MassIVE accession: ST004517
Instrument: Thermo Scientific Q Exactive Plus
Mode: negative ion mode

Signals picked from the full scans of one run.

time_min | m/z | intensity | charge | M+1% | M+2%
12.08 | 500.325 | 2.8e5 | 1 | 30 | -
12.08 | 551.322 | 1.7e5 | - | - | -
12.08 | 311.223 | 1.7e5 | 1 | 19 | -
12.08 | 185.950 | 1.3e5 | - | - | -
12.08 | 473.304 | 1.3e5 | - | - | -
12.08 | 435.312 | 8.3e4 | - | - | -
12.08 | 207.919 | 8.0e4 | - | - | -
12.09 | 190.929 | 8.9e5 | 1 | 3 | -
12.09 | 542.291 | 1.6e5 | - | - | -
12.09 | 454.317 | 1.3e5 | - | - | -
12.09 | 102.949 | 1.2e5 | - | - | -
12.09 | 543.298 | 1.2e5 | 1 | 31 | -
12.09 | 84.991 | 1.1e5 | - | - | -
12.09 | 258.916 | 1.1e5 | - | - | -
12.09 | 168.987 | 9.0e4 | - | - | -
12.09 | 129.976 | 8.8e4 | - | - | -
12.11 | 405.265 | 6.9e5 | 1 | 25 | -
12.11 | 259.192 | 5.6e5 | - | - | -
12.11 | 397.205 | 4.3e5 | 1 | 22 | -
12.11 | 101.981 | 4.1e5 | - | - | -
12.11 | 509.258 | 3.4e5 | 1 | 30 | -
12.11 | 213.150 | 2.5e5 | - | - | -
12.11 | 581.241 | 2.2e5 | 1 | 34 | -
12.11 | 383.071 | 1.5e5 | - | - | -
12.11 | 124.002 | 1.4e5 | - | - | -
12.12 | 451.270 | 1.0e6 | 1 | 27 | -
12.12 | 435.275 | 9.4e5 | 1 | 29 | -
12.12 | 300.200 | 5.0e5 | 1 | 20 | -
12.12 | 291.160 | 3.5e5 | 1 | 20 | -
12.12 | 619.277 | 2.9e5 | 1 | 34 | -
12.12 | 337.166 | 1.6e5 | - | - | -
12.12 | 266.176 | 1.5e5 | - | - | -
12.12 | 389.270 | 1.3e5 | 1 | 29 | -
12.14 | 451.216 | 4.2e5 | 1 | 26 | -
12.14 | 414.178 | 3.2e5 | 1 | 24 | -
12.14 | 430.281 | 1.1e5 | - | - | -
12.14 | 367.213 | 1.0e5 | 1 | 29 | -
12.14 | 424.180 | 9.4e4 | - | - | -
12.14 | 529.259 | 9.3e4 | - | - | -
12.15 | 463.307 | 2.5e5 | 1 | 31 | -
12.15 | 538.321 | 1.9e5 | 1 | 40 | -
12.15 | 397.259 | 1.7e5 | 1 | 24 | -
12.15 | 285.207 | 1.7e5 | - | - | -
12.15 | 513.253 | 1.7e5 | 1 | 28 | -
12.15 | 571.295 | 1.6e5 | 1 | 31 | -
12.15 | 253.145 | 1.4e5 | - | - | -
12.15 | 192.929 | 1.0e5 | - | - | -
12.15 | 223.134 | 3.0e5 | - | - | -
12.15 | 255.160 | 2.5e5 | - | - | -
12.15 | 197.808 | 1.3e5 | - | - | -
12.15 | 195.811 | 9.1e4 | - | - | -
12.15 | 391.180 | 8.4e4 | - | - | -
12.18 | 391.285 | 7.8e5 | - | - | -
12.18 | 522.326 | 3.5e5 | 1 | 42 | -
12.18 | 422.313 | 2.7e5 | - | - | -
12.18 | 537.216 | 2.2e5 | - | - | -
12.18 | 533.310 | 1.2e5 | 1 | 37 | -
12.18 | 550.339 | 9.7e4 | - | - | -
12.19 | 539.305 | 9.1e4 | - | - | -
12.21 | 657.331 | 1.0e6 | 1 | 35 | -
12.21 | 511.328 | 5.0e5 | 1 | 28 | -
12.21 | 311.187 | 3.6e5 | - | - | -
12.21 | 528.318 | 1.5e5 | 1 | 32 | -
12.21 | 553.320 | 1.4e5 | 1 | 45 | -
12.21 | 413.255 | 1.1e5 | - | - | -
12.21 | 353.233 | 1.1e5 | - | - | -
12.21 | 565.284 | 9.8e4 | - | - | -
12.21 | 391.213 | 8.5e4 | - | - | -
12.21 | 301.627 | 9.8e5 | 2 | 30 | -
12.21 | 353.083 | 7.3e5 | 1 | 15 | -
12.21 | 442.072 | 6.6e5 | - | - | -
12.21 | 743.473 | 6.5e5 | - | - | -
12.21 | 859.678 | 5.2e5 | 1 | 55 | -
12.21 | 416.198 | 4.1e5 | 1 | 29 | -
12.21 | 464.092 | 4.1e5 | - | - | -
12.21 | 799.596 | 3.6e5 | - | - | -
12.21 | 553.210 | 3.2e5 | 1 | 40 | 51
12.21 | 441.195 | 3.2e5 | 1 | 32 | -
12.21 | 313.072 | 3.1e5 | - | - | -
12.21 | 465.286 | 2.9e5 | - | - | -
12.21 | 375.185 | 2.1e5 | - | - | -
12.21 | 873.660 | 1.9e5 | - | - | -
12.21 | 481.280 | 1.7e5 | - | - | -
12.21 | 552.202 | 1.3e5 | - | - | -
12.21 | 468.260 | 1.0e5 | - | - | -
12.21 | 157.087 | 9.2e4 | - | - | -
12.23 | 857.664 | 7.0e5 | 1 | 55 | -
12.23 | 90.731 | 6.9e5 | - | - | -
12.23 | 90.844 | 5.6e5 | - | - | -
12.23 | 507.205 | 4.8e5 | 1 | 22 | -
12.23 | 599.251 | 3.9e5 | - | - | -
12.23 | 525.216 | 3.1e5 | - | - | -
12.23 | 113.323 | 2.9e5 | - | - | -
12.23 | 593.130 | 2.8e5 | - | - | -
12.23 | 483.296 | 2.7e5 | - | - | -
12.23 | 851.593 | 2.6e5 | - | - | -
12.23 | 97.439 | 2.4e5 | - | - | -
12.23 | 905.633 | 2.1e5 | - | - | -
12.23 | 101.821 | 2.1e5 | - | - | -
12.23 | 302.625 | 2.0e5 | 2 | 20 | -
